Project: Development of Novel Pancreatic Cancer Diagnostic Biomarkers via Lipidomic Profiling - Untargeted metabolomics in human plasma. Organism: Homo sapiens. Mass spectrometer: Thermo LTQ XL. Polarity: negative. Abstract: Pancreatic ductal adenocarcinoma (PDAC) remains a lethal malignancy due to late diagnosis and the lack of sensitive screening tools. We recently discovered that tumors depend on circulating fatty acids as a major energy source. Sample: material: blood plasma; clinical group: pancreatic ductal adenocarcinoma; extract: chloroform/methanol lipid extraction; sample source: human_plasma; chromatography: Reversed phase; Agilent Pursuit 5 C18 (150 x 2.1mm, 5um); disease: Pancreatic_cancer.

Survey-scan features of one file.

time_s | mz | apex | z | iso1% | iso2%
147 | 213.015 | 8.7e4 | - | - | -
150 | 102.957 | 3.7e5 | - | - | -
150 | 213.149 | 7.7e4 | - | - | -
150 | 91.004 | 5.0e5 | - | - | -
150 | 103.030 | 1.6e5 | - | - | -
150 | 104.954 | 1.3e5 | - | - | -
152 | 160.915 | 6.2e4 | - | - | -
157 | 335.222 | 7.6e4 | - | - | -
162 | 265.147 | 2.1e5 | - | - | -
165 | 187.133 | 8.6e4 | - | - | -
165 | 201.149 | 8.2e4 | - | - | -
167 | 91.004 | 4.5e5 | - | - | -
167 | 174.956 | 2.2e5 | - | - | -
167 | 233.154 | 2.1e5 | - | - | -
167 | 180.973 | 1.3e5 | - | - | -
167 | 242.942 | 7.0e4 | - | - | -
167 | 248.960 | 6.8e4 | - | - | -
167 | 170.944 | 9.0e4 | - | - | -
167 | 212.978 | 8.1e4 | - | - | -
167 | 238.931 | 6.6e4 | - | - | -
168 | 377.187 | 7.2e4 | - | - | -
171 | 103.029 | 1.2e5 | - | - | -
172 | 215.164 | 9.4e4 | - | - | -
174 | 239.164 | 8.7e4 | - | - | -
176 | 103.040 | 9.2e4 | - | - | -
176 | 405.227 | 7.0e4 | - | - | -
176 | 309.173 | 6.2e4 | - | - | -
177 | 395.198 | 7.2e4 | - | - | -
179 | 239.066 | 3.1e5 | - | - | -
181 | 311.167 | 1.8e5 | - | - | -
189 | 459.282 | 2.9e5 | - | - | -
189 | 449.254 | 2.7e5 | - | - | -
190 | 391.295 | 6.1e6 | 1 | 26 | 3
190 | 427.271 | 1.8e6 | 1 | 24 | 33
190 | 454.291 | 2.1e5 | - | - | -
192 | 103.040 | 8.1e4 | - | - | -
194 | 112.985 | 8.7e5 | - | - | -
194 | 91.004 | 5.0e5 | - | - | -
194 | 325.183 | 3.0e5 | - | - | -
194 | 395.198 | 2.9e5 | - | - | -
194 | 102.957 | 2.7e5 | - | - | -
194 | 405.227 | 1.5e5 | - | - | -
194 | 104.954 | 8.7e4 | - | - | -
195 | 295.227 | 2.5e5 | - | - | -
195 | 311.221 | 2.2e5 | - | - | -
195 | 229.180 | 1.3e5 | - | - | -
195 | 241.180 | 1.2e5 | - | - | -
197 | 293.179 | 1.1e5 | - | - | -
198 | 250.144 | 7.1e5 | 1 | 15 | -
200 | 343.227 | 2.2e5 | - | - | -
202 | 317.211 | 1.1e5 | - | - | -
204 | 323.170 | 3.7e5 | - | - | -
204 | 313.141 | 3.1e5 | - | - | -
204 | 315.138 | 1.1e5 | - | - | -
204 | 277.165 | 1.0e5 | - | - | -
206 | 267.196 | 6.6e4 | - | - | -
208 | 339.199 | 2.5e5 | - | - | -
208 | 297.243 | 2.3e5 | - | - | -
210 | 321.210 | 1.3e5 | - | - | -
213 | 243.196 | 1.8e5 | - | - | -
213 | 313.237 | 8.4e4 | - | - | -
217 | 586.312 | 8.9e4 | - | - | -
217 | 257.211 | 1.9e5 | - | - | -
217 | 145.087 | 5.2e4 | - | - | -
219 | 319.227 | 9.1e5 | 1 | 21 | -
219 | 355.203 | 1.5e5 | - | - | -
219 | 387.214 | 1.1e5 | - | - | -
219 | 248.960 | 9.0e4 | - | - | -
222 | 317.211 | 1.3e5 | - | - | -
224 | 473.281 | 3.9e5 | 1 | 30 | -
224 | 378.240 | 8.1e4 | - | - | -
224 | 538.313 | 1.2e5 | - | - | -
225 | 269.211 | 9.3e4 | - | - | -
226 | 341.211 | 9.7e4 | - | - | -
228 | 283.227 | 5.8e4 | - | - | -
229 | 249.149 | 2.6e5 | - | - | -
230 | 612.328 | 1.5e5 | - | - | -
231 | 349.241 | 2.1e5 | - | - | -
232 | 524.276 | 3.7e5 | - | - | -
233 | 588.328 | 3.8e5 | 1 | 31 | -
233 | 500.276 | 3.5e5 | - | - | -
234 | 295.227 | 1.3e5 | - | - | -
235 | 564.328 | 1.0e6 | 1 | 27 | -
235 | 476.277 | 4.1e5 | - | - | -
235 | 285.242 | 3.3e5 | - | - | -
235 | 173.118 | 1.9e5 | - | - | -
235 | 554.300 | 1.2e5 | - | - | -
235 | 187.133 | 1.1e5 | - | - | -
235 | 215.164 | 8.0e4 | - | - | -
235 | 311.258 | 7.9e4 | - | - | -
239 | 201.149 | 8.8e4 | - | - | -
240 | 379.233 | 1.1e5 | - | - | -
240 | 369.204 | 7.4e4 | - | - | -
242 | 180.973 | 7.7e4 | - | - | -
244 | 159.102 | 5.7e4 | - | - | -
247 | 540.329 | 2.9e6 | 1 | 27 | 5
248 | 452.276 | 2.9e5 | 1 | 21 | -
248 | 530.300 | 1.5e5 | - | - | -
251 | 159.102 | 5.9e4 | - | - | -
252 | 566.344 | 7.2e5 | 1 | 29 | -
